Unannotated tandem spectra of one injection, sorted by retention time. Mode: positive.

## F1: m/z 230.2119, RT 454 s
(177.164, 999); (195.175, 577); (121.101, 472); (97.101, 469); (95.086, 410); (83.086, 368); (135.117, 299); (81.070, 293);
(212.201, 293); (107.086, 257)

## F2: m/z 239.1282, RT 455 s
(105.034, 999); (163.076, 812); (161.096, 343); (239.127, 305); (189.091, 280); (179.107, 278); (197.118, 257); (133.101, 174);
(147.081, 172); (221.118, 168)

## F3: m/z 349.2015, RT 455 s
(349.201, 999); (331.191, 446); (145.102, 347); (331.154, 338); (285.185, 322); (313.180, 318); (119.086, 293); (157.101, 290);
(271.170, 288); (197.133, 283)

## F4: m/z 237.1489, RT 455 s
(237.149, 999); (123.081, 289); (177.128, 177); (219.138, 163); (125.096, 156); (145.101, 114); (159.117, 105); (107.086, 89);
(93.070, 85); (177.091, 85)

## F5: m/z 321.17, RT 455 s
(321.169, 999); (303.159, 665); (243.138, 460); (179.107, 448); (257.154, 442); (197.133, 377); (93.070, 371); (107.086, 346);
(119.086, 346); (157.101, 340)

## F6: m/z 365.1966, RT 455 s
(365.196, 999); (347.186, 633); (157.101, 484); (145.102, 448); (159.117, 431); (95.086, 415); (329.175, 411); (107.086, 395);
(119.086, 389); (301.180, 371)

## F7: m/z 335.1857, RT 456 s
(335.185, 999); (317.174, 643); (317.211, 546); (299.201, 512); (107.086, 453); (157.102, 401); (119.086, 399); (159.117, 386);
(133.101, 383); (95.086, 379)

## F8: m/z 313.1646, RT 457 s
(281.138, 999); (161.096, 892); (221.118, 849); (189.091, 582); (147.081, 484); (145.101, 323); (207.102, 305); (119.086, 262);
(143.086, 261); (133.101, 205)

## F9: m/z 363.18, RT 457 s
(363.179, 999); (345.170, 572); (299.165, 424); (119.086, 380); (107.086, 333); (157.101, 320); (121.101, 310); (327.159, 293);
(95.086, 288); (285.149, 281)

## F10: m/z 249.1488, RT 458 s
(95.049, 999); (249.148, 513); (231.138, 112); (111.081, 110); (189.128, 92); (207.138, 89); (107.086, 86); (153.091, 74);
(203.144, 72); (83.086, 70)

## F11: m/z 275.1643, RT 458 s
(275.164, 999); (119.086, 459); (105.070, 361); (169.101, 337); (257.154, 329); (243.175, 312); (145.101, 287); (215.143, 275);
(183.117, 247); (81.070, 241)

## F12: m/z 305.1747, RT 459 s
(287.164, 999); (305.175, 859); (157.101, 315); (227.144, 310); (171.117, 302); (259.169, 289); (119.086, 270); (185.133, 268);
(159.117, 264); (213.128, 262)

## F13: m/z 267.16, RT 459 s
(267.160, 999); (207.138, 897); (235.133, 833); (249.148, 566); (189.128, 541); (217.123, 526); (119.086, 441); (107.086, 390);
(133.101, 377); (161.096, 369)

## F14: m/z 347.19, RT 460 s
(329.175, 999); (283.170, 714); (81.070, 525); (119.086, 516); (107.086, 507); (269.154, 499); (159.117, 488); (95.086, 486);
(157.102, 476); (171.117, 464)

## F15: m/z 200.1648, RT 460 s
(81.070, 999); (95.086, 965); (147.117, 596); (85.065, 524); (165.128, 430); (183.138, 213); (123.117, 169); (119.086, 154);
(105.070, 145); (121.101, 131)

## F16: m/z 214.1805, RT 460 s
(214.180, 999); (81.070, 364); (147.117, 338); (182.154, 231); (95.086, 179); (119.086, 179); (105.070, 156); (197.154, 155);
(165.128, 132); (121.101, 131)

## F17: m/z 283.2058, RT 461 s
(283.207, 999); (220.142, 680); (145.101, 616); (107.086, 533); (119.086, 466); (159.117, 461); (121.065, 455); (205.123, 447);
(95.086, 445); (191.107, 441)

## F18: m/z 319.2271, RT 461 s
(241.123, 999); (145.102, 933); (301.143, 925); (269.118, 864); (107.086, 851); (157.101, 831); (171.117, 779); (105.070, 753);
(213.128, 747); (227.143, 732)

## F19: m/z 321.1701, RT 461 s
(321.169, 999); (303.159, 588); (243.138, 485); (197.133, 446); (257.154, 401); (215.143, 386); (119.086, 385); (183.117, 381);
(107.086, 377); (157.101, 372)

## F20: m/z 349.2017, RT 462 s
(331.191, 999); (349.201, 928); (313.180, 467); (119.086, 422); (145.101, 409); (107.086, 392); (285.185, 389); (331.154, 371);
(159.117, 368); (109.101, 365)

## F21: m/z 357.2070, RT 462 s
(357.209, 999); (121.101, 831); (297.186, 823); (105.070, 687); (119.086, 633); (251.180, 615); (93.070, 609); (195.117, 602);
(197.133, 543); (209.133, 534)

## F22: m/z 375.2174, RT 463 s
(375.217, 999); (297.185, 409); (357.170, 377); (145.101, 371); (81.070, 356); (157.102, 336); (119.086, 334); (159.081, 327);
(93.070, 318); (107.086, 307)

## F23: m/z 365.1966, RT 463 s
(365.195, 999); (347.186, 478); (329.175, 410); (119.086, 358); (93.070, 338); (203.107, 338); (301.180, 323); (157.102, 321);
(171.117, 317); (145.101, 308)

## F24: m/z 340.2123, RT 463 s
(305.175, 999); (323.186, 978); (227.144, 803); (273.149, 789); (287.165, 723); (259.170, 692); (255.138, 609); (245.154, 467);
(323.149, 452); (185.133, 388)

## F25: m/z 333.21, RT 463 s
(333.206, 999); (315.195, 699); (107.086, 608); (315.159, 605); (157.102, 472); (119.086, 450); (145.101, 437); (81.070, 430);
(105.070, 430); (171.117, 420)

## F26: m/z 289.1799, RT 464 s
(229.159, 999); (211.149, 802); (257.154, 308); (169.101, 307); (289.180, 266); (239.143, 240); (271.169, 232); (197.133, 189);
(213.128, 186); (187.112, 179)

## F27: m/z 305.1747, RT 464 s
(305.174, 999); (287.164, 434); (227.143, 347); (185.133, 308); (157.102, 307); (259.170, 261); (245.154, 254); (119.086, 251);
(145.101, 242); (159.117, 234)

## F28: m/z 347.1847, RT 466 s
(347.184, 999); (329.175, 251); (283.170, 161); (301.180, 156); (311.165, 151); (107.086, 140); (269.154, 139); (119.086, 128);
(145.102, 126); (171.117, 122)

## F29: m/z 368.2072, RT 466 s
(273.149, 999); (291.159, 959); (255.138, 811); (227.144, 243); (213.091, 195); (333.170, 191); (245.154, 188); (199.133, 180);
(209.133, 179); (215.143, 178)

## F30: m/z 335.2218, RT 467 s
(317.175, 999); (243.138, 661); (257.154, 658); (299.200, 654); (145.101, 645); (317.212, 629); (133.101, 610); (119.086, 606);
(294.101, 593); (299.164, 589)

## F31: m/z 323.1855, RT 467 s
(227.144, 999); (145.101, 863); (255.138, 855); (105.070, 707); (273.149, 675); (185.133, 650); (209.133, 586); (287.164, 567);
(157.101, 551); (163.112, 514)

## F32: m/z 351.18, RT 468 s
(351.179, 999); (333.169, 843); (273.149, 817); (168.078, 694); (133.101, 655); (95.086, 618); (145.101, 609); (157.102, 608);
(159.117, 579); (185.133, 571)

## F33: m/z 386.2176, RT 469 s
(224.165, 999); (206.154, 553); (294.170, 120); (337.165, 108); (164.107, 104); (351.180, 103); (319.154, 92); (368.261, 85);
(291.159, 76); (273.149, 73)

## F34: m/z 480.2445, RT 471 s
(83.049, 999); (155.070, 847); (87.044, 564); (169.086, 474); (101.060, 408); (173.081, 353); (259.117, 191); (273.133, 160);
(445.228, 159); (187.097, 159)

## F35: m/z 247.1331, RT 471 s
(247.133, 999); (133.065, 999); (159.081, 784); (201.128, 579); (105.070, 562); (229.123, 483); (173.096, 380); (145.101, 299);
(131.086, 283); (159.117, 220)

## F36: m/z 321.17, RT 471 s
(321.169, 999); (303.159, 568); (131.086, 468); (243.138, 449); (119.086, 431); (183.117, 363); (197.133, 347); (159.117, 340);
(95.086, 336); (145.101, 334)

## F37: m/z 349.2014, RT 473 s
(95.086, 999); (303.195, 735); (349.202, 662); (243.138, 584); (159.117, 495); (285.185, 489); (145.101, 488); (331.191, 459);
(163.076, 434); (133.101, 433)

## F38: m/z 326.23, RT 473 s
(202.098, 999); (258.160, 690); (257.152, 287); (189.090, 268); (160.076, 91); (171.079, 84); (266.211, 45); (242.129, 42);
(256.144, 31); (95.086, 29)

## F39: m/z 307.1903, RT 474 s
(307.190, 999); (289.180, 505); (271.170, 219); (145.101, 188); (119.086, 164); (229.123, 160); (133.101, 159); (159.117, 153);
(275.163, 151); (109.101, 146)

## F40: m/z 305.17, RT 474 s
(305.173, 999); (227.143, 189); (287.164, 182); (185.132, 147); (157.102, 133); (255.138, 120); (213.128, 120); (259.169, 111);
(199.149, 109); (145.101, 105)

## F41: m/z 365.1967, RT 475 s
(227.143, 999); (213.127, 757); (185.133, 594); (209.133, 584); (157.101, 583); (195.117, 578); (199.148, 494); (365.195, 492);
(115.076, 477); (145.101, 436)

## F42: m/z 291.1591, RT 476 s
(291.159, 999); (273.149, 990); (245.154, 633); (145.101, 565); (255.138, 440); (227.143, 427); (185.133, 369); (159.117, 369);
(157.101, 359); (217.086, 313)

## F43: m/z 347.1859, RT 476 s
(227.143, 999); (347.184, 842); (213.128, 687); (195.117, 575); (209.133, 483); (185.133, 449); (115.076, 420); (255.138, 394);
(269.154, 342); (157.101, 325)

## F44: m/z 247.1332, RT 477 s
(247.133, 999); (133.065, 755); (159.081, 654); (201.128, 570); (229.123, 508); (105.070, 433); (173.096, 375); (145.101, 297);
(131.086, 266); (173.133, 237)

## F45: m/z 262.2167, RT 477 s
(220.206, 999); (124.112, 376); (81.070, 361); (79.055, 312); (95.086, 299); (262.217, 288); (107.086, 207); (93.070, 185);
(91.054, 150); (109.101, 121)

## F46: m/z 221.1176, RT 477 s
(161.096, 999); (189.091, 667); (147.081, 429); (133.101, 290); (119.086, 184); (221.117, 97); (105.070, 93); (143.086, 71);
(147.117, 58); (107.086, 50)

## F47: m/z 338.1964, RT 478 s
(225.128, 999); (197.133, 848); (183.117, 821); (271.133, 744); (243.138, 639); (253.122, 532); (321.170, 504); (157.101, 460);
(105.070, 403); (119.086, 364)

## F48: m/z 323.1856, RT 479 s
(227.144, 999); (245.154, 926); (273.148, 834); (199.149, 653); (145.101, 601); (255.139, 591); (149.096, 579); (185.134, 575);
(107.086, 573); (323.185, 546)

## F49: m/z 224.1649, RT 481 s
(224.165, 999); (206.154, 670); (164.107, 198); (178.122, 42); (152.107, 40); (150.091, 26); (163.099, 25); (141.959, 18);
(136.076, 18); (159.969, 17)

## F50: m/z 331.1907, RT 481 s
(331.190, 999); (239.144, 603); (211.148, 392); (169.101, 370); (313.180, 360); (271.170, 256); (183.117, 233); (155.086, 171);
(203.107, 171); (285.185, 163)

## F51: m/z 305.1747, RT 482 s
(305.174, 999); (287.164, 411); (157.102, 281); (227.144, 278); (231.139, 258); (145.102, 252); (245.154, 250); (175.112, 234);
(173.097, 232); (159.117, 228)

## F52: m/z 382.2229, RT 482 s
(347.186, 999); (365.197, 489); (301.180, 269); (273.185, 227); (319.190, 196); (291.195, 193); (147.117, 107); (283.169, 92);
(217.123, 88); (195.138, 86)

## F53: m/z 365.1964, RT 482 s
(347.186, 999); (301.180, 524); (273.185, 454); (365.195, 427); (173.096, 318); (147.117, 314); (319.190, 295); (291.195, 294);
(329.174, 245); (101.060, 233)

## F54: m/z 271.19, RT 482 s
(271.188, 999); (211.189, 244); (210.186, 40); (95.086, 15); (109.101, 12); (119.086, 10); (133.101, 9); (93.070, 8);
(197.133, 8); (81.070, 8)

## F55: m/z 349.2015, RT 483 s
(285.185, 999); (349.201, 896); (313.179, 778); (331.191, 674); (145.101, 449); (119.086, 443); (105.070, 413); (303.195, 381);
(159.117, 349); (107.086, 342)

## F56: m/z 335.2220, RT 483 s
(317.211, 999); (305.211, 569); (335.222, 554); (299.200, 487); (243.138, 416); (173.133, 363); (205.123, 349); (219.138, 310);
(95.086, 304); (217.123, 265)

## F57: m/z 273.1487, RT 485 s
(273.149, 999); (255.138, 368); (145.101, 231); (227.143, 201); (169.101, 163); (105.070, 162); (143.086, 158); (157.101, 158);
(209.133, 154); (189.091, 145)

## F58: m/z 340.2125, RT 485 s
(273.149, 999); (245.154, 342); (255.138, 215); (305.175, 138); (291.159, 98); (227.143, 71); (323.185, 45); (145.101, 42);
(209.133, 41); (189.091, 37)

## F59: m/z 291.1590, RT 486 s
(273.149, 999); (245.154, 894); (255.138, 280); (227.143, 164); (145.101, 159); (105.070, 112); (291.159, 107); (231.138, 97);
(143.086, 94); (209.133, 94)

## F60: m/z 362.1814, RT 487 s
(155.071, 999); (345.155, 168); (259.118, 153); (87.044, 122); (241.107, 121); (143.070, 111); (173.081, 101); (97.065, 21);
(111.044, 21); (281.139, 21)

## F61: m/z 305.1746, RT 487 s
(305.173, 999); (273.149, 994); (245.154, 457); (255.138, 387); (227.143, 262); (287.164, 200); (145.101, 189); (157.102, 151);
(119.086, 150); (159.117, 149)

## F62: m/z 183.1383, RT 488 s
(93.070, 999); (125.096, 737); (133.101, 567); (151.112, 221); (105.070, 84); (91.054, 74); (123.117, 68); (107.086, 57);
(183.138, 51); (81.070, 49)

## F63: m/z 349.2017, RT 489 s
(285.185, 999); (349.201, 764); (313.180, 632); (317.175, 483); (145.101, 462); (331.191, 452); (95.086, 447); (119.086, 439);
(105.070, 421); (133.101, 396)

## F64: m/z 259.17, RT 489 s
(259.170, 999); (145.101, 907); (159.117, 466); (199.149, 419); (241.160, 389); (157.101, 362); (143.071, 263); (171.117, 248);
(213.164, 241); (199.133, 236)

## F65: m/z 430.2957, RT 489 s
(430.296, 999); (96.081, 818); (112.076, 765); (109.065, 203); (95.049, 192); (93.070, 168); (107.086, 163); (109.101, 145);
(119.086, 139); (121.101, 125)

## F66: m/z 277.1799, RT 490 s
(259.171, 999); (277.181, 964); (145.101, 675); (213.164, 548); (159.117, 479); (107.086, 456); (241.159, 451); (157.101, 450);
(171.117, 409); (121.101, 377)

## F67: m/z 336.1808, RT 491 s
(241.123, 999); (213.128, 663); (287.128, 526); (199.112, 418); (319.154, 386); (129.128, 386); (269.118, 369); (273.149, 355);
(259.133, 330); (81.070, 327)

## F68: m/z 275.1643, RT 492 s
(257.154, 999); (275.165, 668); (197.133, 490); (229.159, 483); (145.101, 334); (211.149, 334); (131.086, 288); (215.143, 288);
(133.101, 257); (177.091, 249)

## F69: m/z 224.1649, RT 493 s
(224.165, 999); (206.154, 726); (164.107, 224); (138.092, 66); (178.123, 44); (152.107, 42); (163.099, 34); (150.091, 30);
(110.060, 26); (136.076, 21)

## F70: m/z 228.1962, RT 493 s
(95.086, 999); (175.148, 706); (109.101, 650); (81.070, 390); (83.086, 365); (193.159, 313); (97.101, 286); (133.101, 238);
(119.086, 191); (93.070, 147)

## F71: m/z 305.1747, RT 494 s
(305.174, 999); (183.117, 809); (209.133, 659); (273.148, 577); (287.164, 530); (227.143, 436); (255.138, 372); (245.154, 351);
(145.101, 319); (213.128, 295)

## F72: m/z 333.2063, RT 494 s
(333.206, 999); (315.196, 565); (145.101, 500); (171.117, 459); (107.086, 435); (109.101, 431); (157.101, 425); (297.185, 412);
(151.076, 411); (315.159, 411)

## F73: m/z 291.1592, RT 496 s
(273.149, 999); (291.159, 840); (245.154, 485); (255.139, 471); (145.102, 464); (227.144, 430); (185.133, 379); (119.086, 377);
(157.101, 366); (105.070, 365)

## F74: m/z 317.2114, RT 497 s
(207.102, 999); (147.117, 354); (317.211, 316); (81.070, 289); (105.070, 243); (109.101, 231); (119.086, 223); (133.101, 215);
(299.203, 204); (165.128, 199)

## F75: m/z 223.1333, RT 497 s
(163.112, 999); (145.101, 478); (173.096, 291); (107.086, 286); (191.107, 267); (121.101, 217); (181.123, 151); (125.096, 135);
(223.133, 125); (121.065, 123)

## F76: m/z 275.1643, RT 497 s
(257.154, 999); (275.164, 641); (105.070, 296); (145.101, 290); (119.086, 205); (157.101, 184); (177.091, 179); (211.149, 169);
(215.143, 150); (201.091, 144)

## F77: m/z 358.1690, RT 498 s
(130.050, 999); (84.045, 270); (177.128, 250); (81.070, 243); (118.032, 140); (146.027, 100); (76.022, 98); (88.040, 94);
(107.086, 86); (93.070, 79)

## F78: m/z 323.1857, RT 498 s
(273.149, 999); (245.154, 516); (255.138, 457); (323.185, 342); (305.175, 318); (227.144, 303); (145.101, 269); (291.159, 231);
(107.086, 230); (119.086, 215)

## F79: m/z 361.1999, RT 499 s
(361.200, 999); (343.191, 159); (129.018, 141); (145.102, 134); (107.085, 119); (93.070, 114); (81.070, 113); (329.174, 110);
(131.085, 103); (121.101, 97)

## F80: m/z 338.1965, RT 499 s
(123.044, 999); (289.143, 900); (257.175, 555); (175.076, 515); (95.049, 382); (321.170, 363); (127.076, 342); (261.149, 336);
(109.065, 331); (155.070, 299)

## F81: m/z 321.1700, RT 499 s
(123.044, 999); (321.169, 600); (119.086, 527); (243.138, 526); (175.076, 521); (261.149, 505); (95.049, 500); (109.065, 467);
(303.159, 464); (289.143, 450)

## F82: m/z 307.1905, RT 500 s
(229.159, 999); (211.148, 614); (161.096, 528); (115.076, 515); (289.180, 489); (245.190, 425); (169.101, 358); (243.175, 330);
(307.189, 328); (81.070, 326)

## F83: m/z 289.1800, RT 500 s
(289.179, 999); (271.170, 435); (211.148, 382); (229.159, 349); (81.070, 329); (197.133, 295); (169.102, 287); (159.117, 280);
(119.086, 277); (133.101, 274)

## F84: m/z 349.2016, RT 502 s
(313.179, 999); (285.185, 533); (295.169, 358); (267.174, 345); (145.101, 278); (262.188, 270); (119.086, 261); (105.070, 251);
(349.200, 244); (107.086, 235)

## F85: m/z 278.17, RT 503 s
(278.171, 999); (233.190, 918); (163.112, 44)

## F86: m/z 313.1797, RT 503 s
(313.180, 999); (295.170, 323); (267.175, 274); (145.101, 214); (105.070, 203); (171.117, 173); (119.086, 171); (157.101, 169);
(107.086, 153); (95.086, 151)

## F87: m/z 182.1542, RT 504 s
(182.154, 999); (84.045, 833); (81.070, 177); (123.117, 86); (147.117, 50); (95.086, 47); (121.101, 41); (119.086, 39);
(105.070, 34); (100.076, 30)

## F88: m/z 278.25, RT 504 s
(233.190, 999); (278.248, 511); (163.112, 44)

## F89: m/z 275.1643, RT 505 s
(159.117, 999); (275.164, 837); (215.144, 533); (187.148, 492); (107.086, 487); (197.133, 435); (257.154, 430); (157.101, 410);
(119.086, 405); (145.101, 296)

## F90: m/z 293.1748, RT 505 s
(159.117, 999); (107.086, 751); (275.164, 702); (157.101, 679); (215.143, 628); (197.133, 546); (133.101, 533); (187.148, 494);
(293.175, 478); (125.060, 413)

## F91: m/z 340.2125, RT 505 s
(273.149, 999); (255.138, 407); (227.143, 329); (245.154, 285); (305.175, 238); (209.133, 152); (199.148, 135); (211.148, 122);
(185.133, 117); (177.091, 114)

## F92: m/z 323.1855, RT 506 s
(273.149, 999); (255.138, 602); (245.154, 507); (227.144, 505); (105.070, 301); (97.065, 280); (323.185, 274); (209.133, 270);
(145.101, 259); (149.096, 254)

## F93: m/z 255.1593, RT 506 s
(195.138, 999); (109.101, 181); (139.076, 139); (149.133, 126); (151.148, 109); (255.160, 85); (167.143, 85); (137.096, 64);
(95.086, 55); (125.096, 52)

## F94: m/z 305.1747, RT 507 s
(305.174, 999); (273.148, 547); (227.143, 508); (287.165, 507); (255.138, 389); (245.154, 317); (145.101, 299); (119.086, 278);
(213.127, 269); (157.101, 267)

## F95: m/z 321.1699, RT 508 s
(271.133, 999); (321.169, 957); (95.086, 863); (131.086, 830); (149.060, 768); (303.159, 761); (197.133, 759); (243.138, 731);
(183.117, 634); (145.101, 601)

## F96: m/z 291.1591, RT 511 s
(291.160, 999); (131.086, 531); (145.101, 523); (105.070, 398); (255.138, 393); (143.086, 341); (185.133, 340); (157.101, 333);
(119.086, 314); (227.144, 283)

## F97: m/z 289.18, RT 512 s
(289.180, 999); (197.133, 983); (211.149, 661); (271.170, 421); (169.101, 404); (157.102, 349); (229.159, 313); (133.101, 285);
(257.154, 285); (171.117, 274)

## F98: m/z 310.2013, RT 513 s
(293.175, 999); (275.164, 474); (229.159, 472); (201.164, 400); (257.154, 352); (211.148, 328); (217.159, 236); (145.101, 199);
(81.070, 188); (119.086, 172)

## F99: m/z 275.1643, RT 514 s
(275.165, 999); (257.154, 519); (229.159, 380); (211.148, 348); (105.070, 228); (119.086, 226); (145.101, 213); (169.101, 208);
(81.070, 199); (157.101, 198)

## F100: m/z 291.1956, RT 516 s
(159.117, 999); (145.101, 967); (157.101, 929); (199.148, 833); (291.195, 807); (83.049, 804); (171.117, 711); (115.076, 692);
(133.101, 673); (119.086, 670)

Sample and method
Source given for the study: environmental samples
MS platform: Q Exactive
Material: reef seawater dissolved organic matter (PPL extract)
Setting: coral reef, Moorea
Extract: solid-phase extraction (PPL)
Dataset: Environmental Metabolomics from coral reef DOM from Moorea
